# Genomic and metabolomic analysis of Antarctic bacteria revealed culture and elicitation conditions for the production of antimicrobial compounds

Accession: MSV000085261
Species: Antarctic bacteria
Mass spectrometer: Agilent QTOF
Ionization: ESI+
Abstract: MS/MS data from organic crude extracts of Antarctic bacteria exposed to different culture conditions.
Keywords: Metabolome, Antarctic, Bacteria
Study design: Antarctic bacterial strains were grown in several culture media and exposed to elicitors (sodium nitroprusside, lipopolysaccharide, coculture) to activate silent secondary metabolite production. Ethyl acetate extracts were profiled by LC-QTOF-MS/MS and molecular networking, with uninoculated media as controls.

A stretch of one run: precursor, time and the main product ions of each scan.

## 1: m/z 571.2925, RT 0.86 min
<pre>
1) 196.102; I=93
2) 202.103; I=60
3) 208.105; I=50
4) 242.111; I=45
5) 278.158; I=56
6) 283.120; I=54
7) 322.171; I=66
8) 339.218; I=45
9) 340.198; I=100
10) 370.184; I=56
</pre>

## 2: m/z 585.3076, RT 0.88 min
<pre>
1) 69.031; I=34
2) 94.034; I=35
3) 180.026; I=36
4) 237.075; I=26
5) 280.126; I=31
6) 296.151; I=26
7) 321.184; I=100
8) 323.169; I=32
9) 339.196; I=69
10) 393.220; I=29
</pre>

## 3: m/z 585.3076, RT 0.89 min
<pre>
1) 95.047; I=77
2) 261.115; I=69
3) 291.115; I=47
4) 296.151; I=77
5) 322.165; I=64
6) 322.193; I=57
7) 339.198; I=100
8) 389.216; I=49
9) 437.227; I=83
10) 455.229; I=53
</pre>

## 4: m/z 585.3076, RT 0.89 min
<pre>
1) 122.056; I=55
2) 180.096; I=56
3) 264.131; I=83
4) 278.145; I=49
5) 296.160; I=72
6) 321.180; I=54
7) 322.172; I=79
8) 324.158; I=65
9) 339.191; I=100
10) 407.215; I=63
</pre>

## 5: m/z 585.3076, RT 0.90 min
<pre>
1) 80.021; I=35
2) 210.110; I=38
3) 218.125; I=38
4) 239.034; I=34
5) 264.148; I=38
6) 324.174; I=36
7) 339.197; I=100
8) 340.197; I=41
9) 349.180; I=48
10) 412.199; I=42
</pre>

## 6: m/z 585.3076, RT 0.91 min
<pre>
1) 237.117; I=48
2) 265.137; I=49
3) 281.159; I=53
4) 282.145; I=87
5) 321.188; I=89
6) 322.182; I=68
7) 339.208; I=100
8) 352.170; I=76
9) 367.182; I=60
10) 370.193; I=70
</pre>

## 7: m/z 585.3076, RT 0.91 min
<pre>
1) 69.031; I=77
2) 202.110; I=74
3) 237.116; I=42
4) 274.120; I=38
5) 282.142; I=48
6) 296.153; I=42
7) 322.171; I=60
8) 339.197; I=100
9) 407.223; I=70
10) 469.253; I=43
</pre>

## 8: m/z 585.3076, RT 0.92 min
<pre>
1) 112.073; I=67
2) 241.116; I=78
3) 321.186; I=63
4) 322.170; I=70
5) 322.191; I=62
6) 323.170; I=47
7) 339.201; I=100
8) 350.170; I=52
9) 367.208; I=49
10) 455.242; I=48
</pre>

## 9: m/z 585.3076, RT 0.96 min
<pre>
1) 69.031; I=60
2) 77.038; I=40
3) 139.082; I=41
4) 223.106; I=46
5) 296.149; I=92
6) 314.134; I=60
7) 339.194; I=100
8) 341.192; I=53
9) 367.192; I=54
10) 377.198; I=63
</pre>

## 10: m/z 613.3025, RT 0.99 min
<pre>
1) 69.036; I=100
2) 165.098; I=70
3) 166.096; I=48
4) 188.089; I=51
5) 278.142; I=65
6) 281.147; I=68
7) 295.125; I=65
8) 321.196; I=75
9) 322.176; I=58
10) 349.196; I=81
</pre>

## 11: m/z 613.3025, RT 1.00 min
<pre>
1) 69.034; I=100
2) 99.043; I=48
3) 139.069; I=31
4) 165.097; I=77
5) 207.099; I=34
6) 281.143; I=67
7) 304.156; I=30
8) 326.168; I=46
9) 339.197; I=36
10) 347.181; I=31
</pre>

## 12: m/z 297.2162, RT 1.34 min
<pre>
1) 56.034; I=29
2) 57.054; I=100
3) 67.034; I=27
4) 70.045; I=8
5) 78.011; I=7
6) 82.044; I=12
7) 84.057; I=24
8) 94.038; I=27
9) 111.059; I=7
10) 181.018; I=5
</pre>

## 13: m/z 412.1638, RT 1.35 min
<pre>
1) 67.047; I=6
2) 71.003; I=10
3) 107.022; I=14
4) 109.040; I=8
5) 119.024; I=5
6) 134.031; I=100
7) 165.004; I=19
8) 167.012; I=7
9) 182.028; I=46
10) 184.022; I=8
</pre>

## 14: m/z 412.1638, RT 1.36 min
<pre>
1) 69.029; I=7
2) 107.035; I=20
3) 109.049; I=18
4) 134.044; I=100
5) 135.050; I=7
6) 149.999; I=7
7) 165.020; I=19
8) 167.021; I=8
9) 182.048; I=40
10) 183.060; I=6
</pre>

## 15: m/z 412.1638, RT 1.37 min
<pre>
1) 55.028; I=4
2) 80.023; I=5
3) 107.033; I=7
4) 109.049; I=13
5) 133.053; I=5
6) 134.045; I=100
7) 138.010; I=5
8) 140.027; I=6
9) 165.020; I=11
10) 182.047; I=32
</pre>

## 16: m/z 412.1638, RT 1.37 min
<pre>
1) 67.052; I=14
2) 71.987; I=8
3) 107.033; I=26
4) 131.041; I=8
5) 134.045; I=100
6) 135.048; I=19
7) 149.997; I=9
8) 165.020; I=20
9) 167.023; I=12
10) 182.048; I=20
</pre>

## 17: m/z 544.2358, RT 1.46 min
<pre>
1) 69.015; I=19
2) 86.073; I=100
3) 105.997; I=14
4) 109.049; I=19
5) 127.012; I=37
6) 129.065; I=21
7) 134.043; I=20
8) 301.087; I=17
9) 341.106; I=15
10) 360.020; I=16
</pre>

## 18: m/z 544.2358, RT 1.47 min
<pre>
1) 69.050; I=48
2) 72.056; I=28
3) 83.027; I=25
4) 86.072; I=100
5) 87.076; I=26
6) 91.028; I=31
7) 92.022; I=40
8) 94.029; I=41
9) 112.043; I=27
10) 127.016; I=50
</pre>

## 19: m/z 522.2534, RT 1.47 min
<pre>
1) 55.039; I=24
2) 56.034; I=26
3) 72.025; I=12
4) 82.006; I=16
5) 86.072; I=17
6) 98.032; I=9
7) 109.993; I=11
8) 127.016; I=100
9) 128.017; I=9
10) 181.047; I=21
</pre>

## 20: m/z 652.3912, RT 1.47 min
<pre>
1) 69.032; I=5
2) 92.049; I=11
3) 94.062; I=4
4) 169.088; I=9
5) 170.095; I=9
6) 197.106; I=100
7) 198.108; I=8
8) 210.111; I=9
9) 225.137; I=58
10) 226.138; I=11
</pre>

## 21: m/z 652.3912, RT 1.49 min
<pre>
1) 92.051; I=8
2) 93.056; I=4
3) 169.085; I=6
4) 170.096; I=16
5) 195.091; I=6
6) 197.108; I=100
7) 198.108; I=15
8) 210.111; I=14
9) 225.138; I=66
10) 226.142; I=14
</pre>

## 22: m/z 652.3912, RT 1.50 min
<pre>
1) 57.053; I=7
2) 92.024; I=15
3) 169.041; I=11
4) 170.048; I=9
5) 196.046; I=6
6) 197.054; I=100
7) 198.056; I=19
8) 210.056; I=20
9) 225.078; I=78
10) 226.080; I=16
</pre>

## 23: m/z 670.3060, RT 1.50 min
<pre>
1) 86.071; I=32
2) 150.996; I=32
3) 154.002; I=46
4) 273.988; I=32
5) 326.055; I=33
6) 327.038; I=41
7) 327.058; I=35
8) 372.053; I=32
9) 373.037; I=100
10) 486.059; I=69
</pre>

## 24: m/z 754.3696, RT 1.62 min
<pre>
1) 138.052; I=28
2) 197.105; I=100
3) 209.089; I=26
4) 225.139; I=97
5) 237.119; I=27
6) 338.166; I=28
7) 374.123; I=27
8) 473.189; I=22
9) 474.200; I=22
10) 570.246; I=46
</pre>

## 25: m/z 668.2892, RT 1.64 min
<pre>
1) 86.098; I=23
2) 151.039; I=51
3) 223.066; I=21
4) 234.073; I=18
5) 274.067; I=21
6) 316.118; I=20
7) 327.129; I=100
8) 328.130; I=26
9) 349.177; I=23
10) 373.131; I=35
</pre>

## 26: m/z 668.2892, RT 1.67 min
<pre>
1) 72.077; I=39
2) 86.094; I=36
3) 205.095; I=43
4) 273.081; I=39
5) 274.068; I=44
6) 277.110; I=42
7) 327.130; I=100
8) 328.146; I=46
9) 373.131; I=84
10) 484.167; I=47
</pre>

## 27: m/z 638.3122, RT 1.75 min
<pre>
1) 72.051; I=30
2) 118.998; I=24
3) 153.984; I=23
4) 224.988; I=19
5) 241.983; I=49
6) 253.010; I=19
7) 295.024; I=62
8) 341.004; I=100
9) 342.014; I=20
10) 454.005; I=26
</pre>

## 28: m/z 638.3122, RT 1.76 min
<pre>
1) 119.048; I=45
2) 154.045; I=52
3) 166.078; I=38
4) 225.076; I=25
5) 242.077; I=83
6) 279.124; I=27
7) 295.136; I=100
8) 296.146; I=22
9) 341.143; I=88
10) 454.192; I=40
</pre>

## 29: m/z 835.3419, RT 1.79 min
<pre>
1) 209.086; I=69
2) 237.120; I=80
3) 320.155; I=87
4) 432.149; I=99
5) 464.174; I=100
6) 510.178; I=81
7) 519.214; I=73
8) 575.213; I=78
9) 576.209; I=66
10) 607.234; I=89
</pre>

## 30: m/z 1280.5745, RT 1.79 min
<pre>
1) 544.231; I=100
2) 545.234; I=31
3) 546.244; I=22
4) 575.204; I=10
5) 646.242; I=44
6) 647.249; I=10
7) 759.325; I=54
8) 760.331; I=23
9) 761.330; I=7
10) 1280.563; I=15
</pre>

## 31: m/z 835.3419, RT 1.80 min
<pre>
1) 70.065; I=72
2) 209.087; I=62
3) 237.120; I=100
4) 308.151; I=60
5) 320.158; I=97
6) 432.145; I=91
7) 464.172; I=54
8) 576.212; I=67
9) 590.183; I=55
10) 607.224; I=64
</pre>

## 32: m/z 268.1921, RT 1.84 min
<pre>
1) 77.038; I=96
2) 80.050; I=36
3) 91.053; I=32
4) 107.059; I=52
5) 117.056; I=28
6) 118.064; I=69
7) 129.068; I=40
8) 139.054; I=29
9) 167.071; I=100
10) 168.079; I=69
</pre>

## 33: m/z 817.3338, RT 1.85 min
<pre>
1) 138.051; I=27
2) 237.121; I=25
3) 391.083; I=32
4) 419.078; I=30
5) 437.095; I=31
6) 490.153; I=47
7) 536.155; I=75
8) 537.168; I=36
9) 633.210; I=100
10) 634.218; I=39
</pre>

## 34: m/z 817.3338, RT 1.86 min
<pre>
1) 209.065; I=42
2) 321.993; I=31
3) 393.053; I=29
4) 437.041; I=52
5) 476.082; I=31
6) 490.098; I=56
7) 491.099; I=26
8) 536.105; I=47
9) 633.140; I=100
10) 634.149; I=34
</pre>

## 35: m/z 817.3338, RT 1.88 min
<pre>
1) 237.090; I=24
2) 320.122; I=22
3) 336.009; I=34
4) 419.030; I=28
5) 437.039; I=40
6) 476.083; I=29
7) 490.098; I=56
8) 536.100; I=47
9) 633.137; I=100
10) 634.144; I=40
</pre>

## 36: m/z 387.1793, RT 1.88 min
<pre>
1) 77.030; I=39
2) 78.031; I=5
3) 79.046; I=50
4) 80.050; I=5
5) 91.044; I=11
6) 93.058; I=2
7) 103.045; I=19
8) 104.045; I=4
9) 105.059; I=100
10) 106.062; I=12
</pre>

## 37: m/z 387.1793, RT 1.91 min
<pre>
1) 51.017; I=7
2) 77.030; I=44
3) 78.032; I=4
4) 79.045; I=53
5) 80.049; I=6
6) 91.045; I=7
7) 103.042; I=24
8) 104.046; I=3
9) 105.059; I=100
10) 106.063; I=9
</pre>

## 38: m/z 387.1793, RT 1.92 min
<pre>
1) 51.017; I=4
2) 77.030; I=43
3) 78.034; I=3
4) 79.046; I=36
5) 91.044; I=9
6) 93.060; I=3
7) 103.044; I=16
8) 104.047; I=3
9) 105.058; I=100
10) 106.063; I=9
</pre>

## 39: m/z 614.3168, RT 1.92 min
<pre>
1) 55.048; I=14
2) 72.037; I=61
3) 72.072; I=79
4) 84.035; I=13
5) 86.086; I=61
6) 100.027; I=41
7) 118.053; I=12
8) 119.036; I=100
9) 132.087; I=45
10) 202.064; I=19
</pre>

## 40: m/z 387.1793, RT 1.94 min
<pre>
1) 51.016; I=4
2) 77.030; I=52
3) 79.046; I=46
4) 80.049; I=3
5) 91.043; I=8
6) 93.059; I=7
7) 103.042; I=22
8) 105.058; I=100
9) 105.096; I=3
10) 106.060; I=9
</pre>

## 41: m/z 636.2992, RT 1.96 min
<pre>
1) 72.071; I=33
2) 86.085; I=30
3) 119.035; I=33
4) 174.069; I=53
5) 242.050; I=63
6) 243.053; I=32
7) 295.110; I=100
8) 296.111; I=28
9) 341.105; I=52
10) 452.126; I=35
</pre>

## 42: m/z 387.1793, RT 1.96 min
<pre>
1) 65.031; I=5
2) 77.030; I=42
3) 78.033; I=5
4) 79.045; I=53
5) 91.044; I=10
6) 93.058; I=5
7) 103.041; I=22
8) 104.045; I=4
9) 105.058; I=100
10) 106.062; I=5
</pre>

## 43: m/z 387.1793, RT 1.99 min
<pre>
1) 51.031; I=6
2) 65.052; I=3
3) 77.052; I=41
4) 78.056; I=5
5) 79.069; I=46
6) 80.073; I=4
7) 91.072; I=3
8) 103.074; I=17
9) 105.089; I=100
10) 106.092; I=7
</pre>

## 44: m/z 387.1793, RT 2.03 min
<pre>
1) 51.019; I=2
2) 77.030; I=46
3) 78.035; I=3
4) 79.046; I=58
5) 80.048; I=2
6) 91.044; I=8
7) 103.044; I=15
8) 105.059; I=100
9) 106.062; I=9
10) 119.032; I=2
</pre>

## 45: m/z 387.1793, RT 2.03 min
<pre>
1) 51.015; I=2
2) 65.030; I=4
3) 77.030; I=37
4) 79.044; I=36
5) 91.044; I=6
6) 92.048; I=4
7) 103.042; I=25
8) 105.058; I=100
9) 106.058; I=4
10) 128.043; I=2
</pre>

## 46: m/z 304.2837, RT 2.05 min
<pre>
1) 55.052; I=8
2) 56.043; I=100
3) 57.063; I=22
4) 58.059; I=6
5) 59.026; I=12
6) 74.051; I=19
7) 88.065; I=22
8) 91.041; I=6
9) 100.062; I=5
10) 140.030; I=11
</pre>

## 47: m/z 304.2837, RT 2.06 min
<pre>
1) 55.046; I=39
2) 56.044; I=100
3) 57.048; I=12
4) 57.064; I=54
5) 58.058; I=27
6) 74.055; I=33
7) 77.013; I=24
8) 77.031; I=14
9) 88.068; I=83
10) 221.188; I=24
</pre>

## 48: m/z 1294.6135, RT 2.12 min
<pre>
1) 521.265; I=22
2) 796.309; I=17
3) 797.318; I=19
4) 840.351; I=22
5) 1068.439; I=55
6) 1180.498; I=17
7) 1181.521; I=100
8) 1182.519; I=54
9) 1183.522; I=29
10) 1294.599; I=59
</pre>

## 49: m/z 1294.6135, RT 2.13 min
<pre>
1) 796.305; I=13
2) 797.314; I=19
3) 840.337; I=14
4) 1068.435; I=51
5) 1069.430; I=26
6) 1069.461; I=23
7) 1181.522; I=100
8) 1182.520; I=44
9) 1183.509; I=21
10) 1294.604; I=87
</pre>

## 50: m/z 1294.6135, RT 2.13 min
<pre>
1) 797.332; I=15
2) 840.337; I=18
3) 997.386; I=15
4) 1068.438; I=44
5) 1069.436; I=27
6) 1180.498; I=14
7) 1181.518; I=100
8) 1182.514; I=61
9) 1183.522; I=31
10) 1294.600; I=54
</pre>

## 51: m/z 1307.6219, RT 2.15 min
<pre>
1) 534.290; I=17
2) 796.312; I=28
3) 797.329; I=14
4) 1081.447; I=52
5) 1082.450; I=37
6) 1083.406; I=18
7) 1194.532; I=98
8) 1195.536; I=100
9) 1196.522; I=58
10) 1307.616; I=78
</pre>

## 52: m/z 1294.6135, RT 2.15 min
<pre>
1) 337.153; I=10
2) 796.329; I=12
3) 797.330; I=15
4) 1068.436; I=49
5) 1069.426; I=27
6) 1180.525; I=10
7) 1181.522; I=100
8) 1182.517; I=57
9) 1183.520; I=19
10) 1294.605; I=54
</pre>

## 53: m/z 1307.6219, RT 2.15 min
<pre>
1) 639.252; I=12
2) 657.252; I=10
3) 796.318; I=30
4) 1081.450; I=49
5) 1082.452; I=29
6) 1083.453; I=11
7) 1194.530; I=100
8) 1195.539; I=72
9) 1196.528; I=45
10) 1307.604; I=74
</pre>

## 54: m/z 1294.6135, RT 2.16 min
<pre>
1) 796.319; I=14
2) 854.348; I=15
3) 997.395; I=16
4) 1067.424; I=12
5) 1068.438; I=71
6) 1069.430; I=37
7) 1181.527; I=100
8) 1182.523; I=65
9) 1183.517; I=15
10) 1294.607; I=56
</pre>

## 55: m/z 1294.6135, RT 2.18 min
<pre>
1) 407.193; I=9
2) 796.323; I=12
3) 997.407; I=9
4) 1067.442; I=11
5) 1068.442; I=55
6) 1069.446; I=27
7) 1181.525; I=100
8) 1182.521; I=46
9) 1183.510; I=13
10) 1294.611; I=67
</pre>

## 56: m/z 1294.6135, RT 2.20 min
<pre>
1) 797.316; I=11
2) 997.393; I=9
3) 1068.444; I=48
4) 1069.435; I=9
5) 1110.471; I=8
6) 1180.525; I=10
7) 1181.527; I=100
8) 1182.525; I=41
9) 1183.519; I=12
10) 1294.609; I=68
</pre>

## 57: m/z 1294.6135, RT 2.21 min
<pre>
1) 407.183; I=13
2) 657.249; I=8
3) 797.324; I=15
4) 1068.439; I=41
5) 1069.439; I=14
6) 1180.505; I=8
7) 1181.526; I=100
8) 1182.534; I=57
9) 1183.515; I=7
10) 1294.604; I=62
</pre>

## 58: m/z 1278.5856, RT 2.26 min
<pre>
1) 797.316; I=15
2) 797.357; I=13
3) 1051.391; I=13
4) 1052.422; I=26
5) 1053.403; I=26
6) 1094.460; I=18
7) 1165.500; I=100
8) 1166.495; I=76
9) 1167.485; I=27
10) 1278.572; I=59
</pre>

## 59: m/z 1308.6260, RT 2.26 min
<pre>
1) 300.191; I=22
2) 485.139; I=19
3) 798.314; I=15
4) 883.363; I=14
5) 1081.424; I=14
6) 1082.440; I=61
7) 1195.529; I=100
8) 1196.537; I=64
9) 1197.530; I=14
10) 1308.621; I=58
</pre>

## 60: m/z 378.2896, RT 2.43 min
<pre>
1) 55.054; I=39
2) 93.056; I=24
3) 107.059; I=35
4) 119.059; I=14
5) 167.071; I=100
6) 168.079; I=45
7) 169.084; I=11
8) 183.090; I=23
9) 184.096; I=81
10) 185.103; I=11
</pre>

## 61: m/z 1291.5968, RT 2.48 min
<pre>
1) 796.454; I=24
2) 994.575; I=11
3) 995.547; I=10
4) 1065.618; I=44
5) 1066.615; I=38
6) 1067.621; I=10
7) 1107.663; I=9
8) 1178.716; I=100
9) 1179.718; I=74
10) 1180.729; I=31
</pre>

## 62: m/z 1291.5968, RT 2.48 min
<pre>
1) 683.360; I=10
2) 796.461; I=21
3) 797.458; I=10
4) 994.562; I=15
5) 1065.611; I=49
6) 1066.618; I=34
7) 1178.724; I=89
8) 1179.724; I=100
9) 1180.726; I=31
10) 1181.725; I=13
</pre>

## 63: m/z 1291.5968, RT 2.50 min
<pre>
1) 405.242; I=12
2) 796.466; I=39
3) 879.490; I=12
4) 994.564; I=19
5) 1065.620; I=61
6) 1066.611; I=52
7) 1067.606; I=19
8) 1178.715; I=100
9) 1179.717; I=84
10) 1180.721; I=24
</pre>

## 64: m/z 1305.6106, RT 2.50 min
<pre>
1) 796.451; I=35
2) 797.462; I=18
3) 1065.610; I=16
4) 1079.627; I=26
5) 1080.633; I=19
6) 1081.633; I=28
7) 1192.733; I=67
8) 1193.732; I=86
9) 1194.741; I=100
10) 1195.741; I=23
</pre>

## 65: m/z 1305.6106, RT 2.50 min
<pre>
1) 796.458; I=19
2) 1065.595; I=25
3) 1079.622; I=33
4) 1080.630; I=19
5) 1081.629; I=25
6) 1192.726; I=63
7) 1193.731; I=59
8) 1194.740; I=100
9) 1195.737; I=40
10) 1195.773; I=34
</pre>

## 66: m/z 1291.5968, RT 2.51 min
<pre>
1) 796.455; I=36
2) 797.454; I=14
3) 994.540; I=18
4) 1065.605; I=63
5) 1066.600; I=45
6) 1067.600; I=19
7) 1178.702; I=100
8) 1179.714; I=91
9) 1180.694; I=30
10) 1180.740; I=22
</pre>

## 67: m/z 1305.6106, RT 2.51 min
<pre>
1) 796.456; I=43
2) 1065.590; I=38
3) 1079.618; I=40
4) 1080.621; I=33
5) 1081.630; I=45
6) 1178.690; I=33
7) 1192.721; I=68
8) 1193.725; I=87
9) 1194.736; I=100
10) 1195.734; I=57
</pre>

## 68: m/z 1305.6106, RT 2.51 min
<pre>
1) 796.456; I=34
2) 810.479; I=26
3) 1079.613; I=41
4) 1080.614; I=27
5) 1081.633; I=35
6) 1179.723; I=25
7) 1192.718; I=66
8) 1193.733; I=61
9) 1194.731; I=100
10) 1195.738; I=49
</pre>

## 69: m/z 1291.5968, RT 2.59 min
<pre>
1) 682.947; I=13
2) 795.995; I=27
3) 797.000; I=12
4) 993.974; I=14
5) 1064.984; I=41
6) 1065.993; I=18
7) 1066.994; I=13
8) 1178.025; I=100
9) 1179.032; I=60
10) 1180.026; I=37
</pre>

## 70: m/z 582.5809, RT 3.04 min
<pre>
1) 57.079; I=100
2) 58.083; I=9
3) 67.064; I=8
4) 69.082; I=11
5) 70.076; I=41
6) 71.098; I=21
7) 81.083; I=9
8) 85.116; I=9
9) 88.090; I=32
10) 311.347; I=10
</pre>

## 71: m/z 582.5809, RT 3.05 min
<pre>
1) 55.063; I=9
2) 57.079; I=100
3) 58.082; I=6
4) 67.067; I=12
5) 70.077; I=38
6) 71.097; I=39
7) 73.040; I=8
8) 88.090; I=46
9) 102.106; I=6
10) 198.157; I=6
</pre>

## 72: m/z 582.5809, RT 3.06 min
<pre>
1) 55.063; I=10
2) 57.080; I=100
3) 70.078; I=34
4) 71.098; I=30
5) 83.099; I=5
6) 85.116; I=6
7) 88.091; I=46
8) 93.084; I=6
9) 95.103; I=7
10) 102.109; I=6
</pre>

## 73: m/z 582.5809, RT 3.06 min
<pre>
1) 55.063; I=12
2) 57.080; I=100
3) 67.064; I=5
4) 69.081; I=12
5) 70.077; I=43
6) 71.098; I=28
7) 72.100; I=6
8) 85.115; I=7
9) 88.091; I=40
10) 102.110; I=16
</pre>
